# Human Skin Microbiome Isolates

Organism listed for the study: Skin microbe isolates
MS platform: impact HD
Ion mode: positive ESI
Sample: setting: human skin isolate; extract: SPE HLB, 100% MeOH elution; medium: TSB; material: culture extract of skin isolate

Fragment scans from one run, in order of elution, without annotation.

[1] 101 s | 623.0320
m/z                   Relative intensity
287.937               51
289.932               74
291.927               44
331.945               126
351.951               98
353.947               46
373.957               56
393.964               231
413.972               143
415.967               137
455.983               198
457.979               68
475.991               226
477.985               382
540.004               999
541.006               99
558.015               324
623.031               930

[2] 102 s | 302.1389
m/z                   Relative intensity
70.036                922
84.053                155
86.069                93
110.046               122
118.042               91
129.079               223
130.042               794
131.047               86
136.053               194
144.058               132
146.039               433
159.071               239
169.056               130
170.040               184
188.052               999
205.081               127
244.151               81
261.107               97

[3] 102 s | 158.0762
m/z                   Relative intensity
91.028                59
92.994                35
98.949                26
103.028               26
115.030               185
116.037               113
117.033               143
128.028               43
130.043               124
131.050               26
142.044               140
143.051               999
144.055               92
146.038               33
156.060               64
158.076               100

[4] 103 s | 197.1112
m/z                   Relative intensity
70.036                472
72.052                148
98.034                237
100.050               106
112.002               55
124.089               472
125.048               27
125.092               24
126.055               46
137.050               62
141.117               126
152.087               41
153.046               191
154.053               999
155.058               69
169.114               251
180.084               44
197.111               290

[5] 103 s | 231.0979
m/z                   Relative intensity
117.034               32
118.042               69
130.043               214
143.052               513
144.058               117
146.039               115
154.044               125
155.051               27
156.060               135
157.068               115
158.076               999
159.079               63
167.053               62
168.061               344
169.066               50
170.076               26
188.052               32
196.058               27

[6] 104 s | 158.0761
m/z                   Relative intensity
90.020                23
91.027                30
92.994                42
115.030               173
116.037               85
117.034               150
118.039               23
128.027               44
130.042               106
131.049               21
142.044               177
143.051               999
144.055               86
156.060               55
158.076               107

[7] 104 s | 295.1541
m/z                   Relative intensity
91.027                189
92.032                22
98.949                28
119.026               226
120.030               22
136.054               999
137.056               66

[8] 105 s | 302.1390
m/z                   Relative intensity
70.036                999
84.053                199
86.069                110
110.047               127
120.057               131
125.048               95
129.078               168
130.042               672
130.978               99
132.057               105
136.053               96
144.059               106
146.038               381
159.071               242
169.057               97
170.041               203
188.053               934
205.079               158

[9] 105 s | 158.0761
m/z                   Relative intensity
90.019                21
91.026                21
92.994                58
98.949                31
112.004               23
115.030               223
116.038               66
117.034               117
128.026               56
130.043               112
131.050               29
142.044               137
143.051               999
144.055               80
156.060               90
158.075               85

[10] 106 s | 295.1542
m/z                   Relative intensity
91.027                208
118.041               29
119.025               222
120.029               21
136.054               999
137.057               71

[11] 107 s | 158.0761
m/z                   Relative intensity
89.012                26
92.994                93
98.949                51
115.030               191
116.037               58
117.033               160
118.041               27
128.028               32
129.045               35
130.042               142
131.049               24
141.048               27
142.044               128
143.051               999
144.056               105
146.038               23
156.060               92
158.076               89

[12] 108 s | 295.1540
m/z                   Relative intensity
91.027                189
118.041               26
119.025               224
136.053               999
137.057               62

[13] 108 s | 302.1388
m/z                   Relative intensity
70.036                999
84.053                138
86.070                122
110.046               204
127.064               92
129.079               168
130.042               349
132.059               106
136.053               129
144.059               116
146.039               444
147.090               91
155.062               97
159.072               227
170.041               105
188.053               990
205.080               97
244.152               104

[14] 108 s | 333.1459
m/z                   Relative intensity
101.046               85
118.041               44
130.043               43
132.058               72
142.045               21
144.059               107
146.039               486
147.042               37
159.072               276
170.040               50
187.126               31
188.053               999
189.057               98
205.080               90

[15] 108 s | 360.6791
m/z                   Relative intensity
70.036                329
84.053                270
86.069                243
110.046               940
116.046               750
129.079               999
130.980               244
148.992               185
155.063               205
156.056               153
169.115               353
176.100               168
187.089               154
197.111               980
226.104               263
244.116               153
268.127               141
319.115               167

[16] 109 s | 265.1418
m/z                   Relative intensity
70.035                30
72.052                450
84.053                69
86.069                24
91.027                32
103.029               52
110.047               70
120.057               999
121.060               70
129.079               53
130.047               25
130.980               71
131.025               54
136.052               28
146.075               31
148.993               30
149.039               25
166.066               158

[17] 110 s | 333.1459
m/z                   Relative intensity
101.045               66
118.040               62
130.042               35
132.058               72
144.059               108
146.039               458
147.041               38
159.072               277
160.073               22
170.041               64
187.127               31
188.053               999
189.056               90
205.081               75

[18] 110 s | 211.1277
m/z                   Relative intensity
70.036                540
86.069                164
92.994                521
98.035                386
112.004               250
112.966               137
114.067               334
121.010               142
123.000               139
130.979               275
138.105               534
148.990               184
154.053               999
155.132               134
168.060               146
183.131               165
197.111               238
211.129               481

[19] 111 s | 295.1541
m/z                   Relative intensity
91.028                230
118.041               22
119.025               240
120.029               24
136.054               999
137.056               68
164.073               83

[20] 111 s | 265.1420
m/z                   Relative intensity
70.036                56
72.052                460
73.057                26
84.052                58
86.069                38
91.027                59
103.028               118
107.024               51
110.046               71
120.057               999
121.059               65
129.080               56
130.978               27
131.026               34
132.936               44
136.054               51
146.075               97
166.066               147

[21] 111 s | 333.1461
m/z                   Relative intensity
101.046               78
118.041               58
130.042               50
132.058               86
144.059               85
146.039               446
147.042               42
159.072               286
160.075               21
170.041               61
187.127               24
188.053               999
189.057               75
205.081               82

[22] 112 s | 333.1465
m/z                   Relative intensity
101.045               67
118.041               64
130.042               50
132.058               109
142.044               26
144.059               113
146.039               526
147.042               39
159.071               273
160.074               28
170.041               55
187.127               30
188.053               999
189.056               83
205.080               81

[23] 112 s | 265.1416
m/z                   Relative intensity
70.037                108
72.052                288
84.053                72
86.069                53
91.027                85
103.028               90
107.024               73
110.046               143
116.045               55
120.057               999
121.061               68
129.078               45
130.042               51
131.027               60
136.054               83
146.075               274
166.067               102
192.084               73

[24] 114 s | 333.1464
m/z                   Relative intensity
101.045               77
118.041               66
130.042               41
132.059               77
142.043               26
144.060               118
146.039               488
147.043               40
159.072               300
160.073               20
170.041               61
187.126               22
188.053               999
189.057               85
205.081               81

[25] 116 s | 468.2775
m/z                   Relative intensity
70.036                313
84.054                198
86.069                189
127.064               287
129.079               612
130.063               424
130.980               193
143.058               122
147.092               548
148.990               122
155.061               447
169.114               143
171.058               235
181.079               999
182.082               136
209.075               782
260.183               155
468.278               892

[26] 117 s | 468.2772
m/z                   Relative intensity
70.036                312
84.053                161
86.033                134
86.069                221
127.064               352
129.079               487
130.063               361
130.979               159
143.059               139
147.092               530
155.061               418
169.113               213
171.058               139
181.079               999
182.082               142
209.076               608
260.184               147
468.275               875

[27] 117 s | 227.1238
m/z                   Relative intensity
70.036                410
84.052                225
86.032                542
86.068                448
114.030               371
114.067               226
122.999               230
125.048               999
129.080               214
136.089               376
148.989               187
153.081               293
153.118               332
170.049               748
171.987               256
181.079               670
199.127               330
227.124               972

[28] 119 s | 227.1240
m/z                   Relative intensity
68.020                251
70.036                223
84.053                331
86.032                784
86.069                270
114.031               270
114.067               354
124.089               124
125.048               999
136.090               414
143.059               118
153.081               253
153.118               165
170.049               430
171.988               151
181.078               532
199.128               253
227.125               821

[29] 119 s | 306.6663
m/z                   Relative intensity
70.036                260
84.053                141
86.032                298
98.071                156
110.047               138
112.062               137
115.062               102
127.063               412
129.079               264
132.043               999
155.062               281
195.131               142
214.115               103
227.135               455
231.142               127
237.120               144
283.176               109
294.147               116

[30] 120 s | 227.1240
m/z                   Relative intensity
68.020                178
70.036                184
72.015                138
84.017                110
84.053                184
86.033                660
86.069                167
92.993                104
114.031               266
114.067               327
125.048               999
136.091               310
153.082               325
153.118               155
170.049               295
181.078               483
199.127               245
227.124               841

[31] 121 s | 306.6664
m/z                   Relative intensity
70.036                224
84.053                153
86.032                230
86.069                120
98.070                136
110.047               106
112.062               141
120.057               107
127.064               253
129.080               335
132.043               999
155.060               157
195.131               141
227.134               522
231.143               112
237.120               131
283.176               132
294.145               93

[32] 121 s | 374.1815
m/z                   Relative intensity
70.036                404
84.053                459
86.033                213
104.027               243
110.046               306
115.064               224
116.047               999
120.058               295
127.064               187
129.079               792
136.053               184
143.059               315
143.095               172
155.061               150
171.058               375
177.084               151
212.122               174
338.173               191

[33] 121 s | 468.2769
m/z                   Relative intensity
70.036                315
84.054                177
86.034                155
86.069                207
127.064               372
129.079               464
130.064               324
136.054               410
143.061               164
147.092               609
155.061               387
169.114               197
171.058               252
181.079               999
193.079               463
197.111               253
209.076               511
468.276               899

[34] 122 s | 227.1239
m/z                   Relative intensity
68.020                161
70.036                113
72.016                114
84.017                91
86.033                679
86.069                109
114.031               342
114.067               323
125.048               999
136.090               379
143.060               121
153.081               260
153.118               151
154.103               97
170.050               292
181.079               519
199.127               264
227.124               842

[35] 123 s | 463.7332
m/z                   Relative intensity
70.036                374
86.033                376
120.057               290
127.063               535
129.079               544
136.053               249
143.059               364
155.062               581
171.057               620
181.079               312
189.069               999
193.079               463
209.076               233
221.077               276
226.104               235
260.110               281
336.147               423
461.243               259

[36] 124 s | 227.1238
m/z                   Relative intensity
68.020                154
70.036                114
72.015                130
84.017                116
86.033                732
86.069                144
114.031               379
114.067               347
125.048               999
136.090               409
143.060               89
153.081               299
153.118               128
154.103               83
170.049               346
181.079               456
199.127               278
227.124               816

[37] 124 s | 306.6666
m/z                   Relative intensity
70.036                210
84.053                195
86.033                300
86.070                106
98.071                121
110.048               96
127.063               265
129.080               299
132.043               999
155.061               183
156.058               97
195.132               201
197.087               100
227.135               369
231.140               155
237.120               110
294.147               127
299.208               91

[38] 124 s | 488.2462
m/z                   Relative intensity
70.036                328
86.069                112
115.063               152
120.057               523
127.064               230
129.080               245
130.027               92
143.059               105
143.098               110
147.055               279
155.061               257
171.056               176
217.117               432
226.104               93
244.115               999
245.115               317
341.173               583
342.174               146

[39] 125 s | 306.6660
m/z                   Relative intensity
70.036                186
84.053                109
86.033                367
86.069                121
98.070                116
110.046               126
112.063               140
127.064               298
129.079               275
132.043               999
155.061               147
156.060               121
185.085               110
195.132               167
227.134               438
231.141               156
237.119               125
299.209               112

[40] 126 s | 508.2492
m/z                   Relative intensity
70.036                73
86.069                116
110.046               999
111.049               73
127.063               107
129.079               111
143.060               69
155.061               144
156.057               85
171.057               141
189.070               95
209.087               139
227.099               563
228.102               68
391.202               323
392.204               101
419.197               178
508.248               450

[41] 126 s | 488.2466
m/z                   Relative intensity
70.036                260
86.033                141
86.069                129
115.062               150
120.057               521
127.063               257
129.079               258
143.061               156
143.096               127
147.055               251
155.061               240
171.057               232
217.117               416
227.125               114
244.116               999
245.116               391
341.173               611
342.177               209

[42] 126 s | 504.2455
m/z                   Relative intensity
70.036                124
86.069                141
110.047               999
115.062               79
120.057               169
127.064               279
129.079               121
132.043               122
155.061               315
156.058               68
171.056               125
189.069               81
209.087               118
226.103               75
227.098               515
229.103               266
391.203               309
419.197               201

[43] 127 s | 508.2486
m/z                   Relative intensity
70.036                72
86.070                79
110.047               999
111.050               97
127.064               62
129.080               68
155.061               75
156.057               67
171.057               73
189.069               56
209.087               118
227.098               522
228.101               74
391.201               299
392.205               95
419.198               170
420.200               58
508.248               419

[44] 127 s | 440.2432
m/z                   Relative intensity
70.036                536
84.054                192
86.033                185
86.070                175
115.063               176
127.064               730
129.080               377
155.061               999
169.114               894
171.057               260
187.090               918
197.111               258
211.128               189
212.087               292
227.125               239
244.115               771
254.136               178
440.244               289

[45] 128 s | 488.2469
m/z                   Relative intensity
70.036                297
86.033                133
115.062               143
120.057               579
127.064               239
129.079               251
143.060               117
143.097               201
147.055               328
155.061               221
171.057               179
189.069               119
217.118               576
218.123               109
244.115               999
245.116               378
341.173               690
342.175               175

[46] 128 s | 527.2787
m/z                   Relative intensity
70.036                237
86.033                195
115.062               148
127.064               999
129.080               360
136.054               136
143.060               184
155.061               976
169.114               326
171.057               422
189.069               175
197.111               210
226.104               246
229.104               172
268.117               146
373.198               137
438.230               197
527.283               167

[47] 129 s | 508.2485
m/z                   Relative intensity
70.036                63
86.069                110
110.047               999
111.049               62
127.064               81
129.080               64
155.061               89
156.057               72
171.057               67
181.088               58
209.086               118
227.099               559
228.102               78
391.201               322
392.203               72
419.197               176
420.201               55
508.247               439

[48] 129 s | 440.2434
m/z                   Relative intensity
70.036                451
115.063               151
127.064               718
129.080               282
143.060               168
155.061               916
167.063               152
169.114               999
170.117               154
171.057               212
187.090               812
197.111               249
211.128               144
212.087               241
226.104               176
244.115               719
254.137               211
440.244               220

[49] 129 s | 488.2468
m/z                   Relative intensity
70.036                257
86.033                137
86.069                121
115.062               104
120.057               486
127.064               201
129.079               226
143.059               150
143.097               117
147.055               252
155.062               211
171.058               184
217.118               455
218.121               92
244.115               999
245.115               378
341.173               637
342.175               133

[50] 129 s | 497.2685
m/z                   Relative intensity
70.036                171
86.070                72
115.062               84
127.064               434
129.079               86
133.038               79
143.059               55
155.061               639
156.063               66
169.114               69
171.057               97
212.087               61
212.123               110
213.071               150
226.104               74
230.098               999
231.101               131
497.266               58

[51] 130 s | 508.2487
m/z                   Relative intensity
70.036                63
86.069                128
110.047               999
111.050               57
127.064               91
129.080               71
155.061               74
156.058               58
171.057               76
189.070               62
209.087               111
213.107               84
227.099               460
310.166               58
391.202               288
392.204               84
419.197               162
508.248               352

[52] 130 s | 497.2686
m/z                   Relative intensity
70.036                160
86.069                47
115.063               62
127.064               418
129.080               65
133.038               92
155.061               660
156.064               65
169.115               61
171.058               73
212.123               67
213.071               152
226.103               55
230.098               999
231.102               142
240.157               50
244.115               45
497.269               65

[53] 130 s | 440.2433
m/z                   Relative intensity
70.036                505
86.069                158
110.047               153
115.063               154
127.064               724
129.079               340
143.060               192
143.097               139
155.061               780
169.114               999
171.059               260
187.090               849
197.111               252
212.087               311
226.103               197
244.115               777
254.137               154
440.245               268

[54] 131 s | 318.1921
m/z                   Relative intensity
70.036                53
72.052                191
84.053                59
86.069                87
87.028                52
96.055                26
110.046               53
114.067               204
120.057               78
129.079               90
130.043               54
132.079               25
136.053               45
159.093               999
160.096               75
175.100               41
272.158               23
300.160               22

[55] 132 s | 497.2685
m/z                   Relative intensity
70.036                175
86.069                47
115.063               65
127.064               461
129.079               58
133.039               80
155.061               652
156.064               61
169.115               63
171.058               62
213.071               180
226.104               55
230.099               999
231.102               126
244.115               50
250.141               45
301.139               42
497.269               48

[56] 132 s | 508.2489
m/z                   Relative intensity
70.036                170
86.033                107
86.070                129
110.047               999
127.064               168
129.079               145
155.061               155
169.114               123
171.057               178
197.111               117
209.086               128
213.107               235
227.099               473
310.166               200
391.201               247
407.222               120
419.198               169
508.247               358

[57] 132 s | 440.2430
m/z                   Relative intensity
70.036                683
86.033                209
115.063               294
120.057               265
127.064               784
129.079               519
136.054               340
143.060               227
155.061               999
169.114               890
171.057               274
187.090               775
197.111               284
212.087               219
226.104               351
233.114               312
244.115               646
440.244               240

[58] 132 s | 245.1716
m/z                   Relative intensity
69.040                78
70.036                144
84.017                406
84.053                87
86.069                999
103.029               42
110.046               43
112.061               34
120.058               236
125.047               49
129.080               33
130.029               39
132.079               36
154.053               72
169.115               71
181.079               134
197.111               57
228.089               48

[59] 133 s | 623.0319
m/z                   Relative intensity
155.061               78
171.058               64
189.070               59
286.129               87
289.931               60
331.945               121
351.951               94
393.964               250
413.971               148
415.967               131
455.983               210
457.980               67
475.989               221
477.986               373
540.004               999
541.007               100
558.014               339
623.032               912

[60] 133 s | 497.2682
m/z                   Relative intensity
70.036                167
86.069                42
115.063               56
127.064               445
129.079               71
133.039               85
155.061               616
156.064               66
169.114               50
171.058               48
213.071               173
226.104               46
230.099               999
231.101               132
240.156               50
244.115               47
250.141               38
497.269               38

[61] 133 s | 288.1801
m/z                   Relative intensity
70.036                42
72.052                377
84.053                70
86.069                129
110.046               63
120.056               35
129.079               999
130.042               102
130.081               38
132.060               23
132.079               53
157.077               31
170.040               26
195.097               22

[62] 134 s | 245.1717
m/z                   Relative intensity
69.040                92
70.036                130
84.017                364
84.054                100
86.069                999
87.072                41
91.027                51
98.034                43
103.030               54
110.046               74
120.057               332
125.049               42
130.026               39
154.052               68
169.114               46
181.079               145
197.112               66
228.088               40

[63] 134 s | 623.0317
m/z                   Relative intensity
155.061               85
171.057               67
189.069               80
286.128               104
289.932               68
331.944               130
351.952               78
393.964               235
413.970               149
415.967               147
455.984               201
457.979               64
475.990               234
477.985               382
540.004               999
541.006               96
558.015               332
623.032               903

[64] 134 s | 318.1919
m/z                   Relative intensity
70.036                50
72.052                133
84.053                97
86.069                72
87.028                44
110.046               59
112.063               27
114.067               170
115.066               28
120.057               79
129.079               135
132.078               24
136.053               35
158.075               21
159.093               999
160.096               44
173.074               22
195.094               24

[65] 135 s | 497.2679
m/z                   Relative intensity
70.036                234
86.033                71
86.069                58
115.063               91
127.064               566
128.067               49
129.079               120
133.038               76
143.060               58
155.061               718
156.063               80
169.114               65
171.057               98
189.068               59
213.071               196
226.104               70
230.098               999
231.101               132

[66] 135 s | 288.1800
m/z                   Relative intensity
70.036                45
72.052                391
84.053                61
86.069                130
110.046               74
120.057               48
129.079               999
130.042               97
130.082               48
132.080               49
156.057               29
157.079               29
158.074               26
170.040               25

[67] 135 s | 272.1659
m/z                   Relative intensity
70.036                132
72.052                46
84.053                258
86.069                107
110.046               43
116.046               402
129.079               999
130.082               60
171.093               47
181.115               41
183.131               47
198.106               63
210.143               119
216.118               211
227.124               41
256.152               109
267.159               87
270.170               39

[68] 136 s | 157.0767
m/z                   Relative intensity
71.922                101
72.907                69
83.987                82
91.029                59
92.994                144
98.950                268
115.030               93
116.039               84
116.962               108
117.034               167
128.038               64
130.044               278
130.980               68
132.940               64
134.975               69
142.044               138
143.051               999
152.987               71

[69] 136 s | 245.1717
m/z                   Relative intensity
69.041                117
70.036                300
84.017                431
84.054                156
85.020                46
86.069                999
103.028               105
110.047               114
120.057               580
121.059               65
129.042               49
129.079               50
130.027               88
140.030               49
154.054               136
159.072               51
181.078               187
228.086               89

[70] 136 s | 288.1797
m/z                   Relative intensity
70.036                48
72.052                406
84.054                79
86.069                159
110.046               97
120.057               46
129.080               999
130.042               115
130.082               54
132.080               49
156.057               25
157.078               26
158.076               42
170.078               24

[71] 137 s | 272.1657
m/z                   Relative intensity
70.036                141
72.051                43
84.053                237
86.069                108
110.046               54
116.046               346
129.079               999
130.083               73
139.065               39
181.115               52
198.105               52
210.144               77
216.118               202
227.124               39
249.145               54
256.152               105
267.158               99
270.169               37

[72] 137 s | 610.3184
m/z                   Relative intensity
70.036                205
86.069                104
115.063               140
127.064               750
129.079               212
143.060               102
155.061               999
171.057               244
189.069               659
229.103               147
268.117               126
286.128               949
287.131               179
325.176               113
343.151               295
422.235               106
498.300               182
610.318               440

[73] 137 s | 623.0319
m/z                   Relative intensity
127.064               65
129.079               86
155.061               97
171.057               77
189.069               85
289.932               72
331.945               127
351.952               93
393.963               231
413.971               151
415.967               137
455.983               208
475.989               222
477.985               371
540.004               999
541.006               92
558.015               317
623.031               960

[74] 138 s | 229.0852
m/z                   Relative intensity
70.036                57
84.017                29
125.048               469
126.051               20
153.082               114
158.076               24
181.079               999
182.082               55
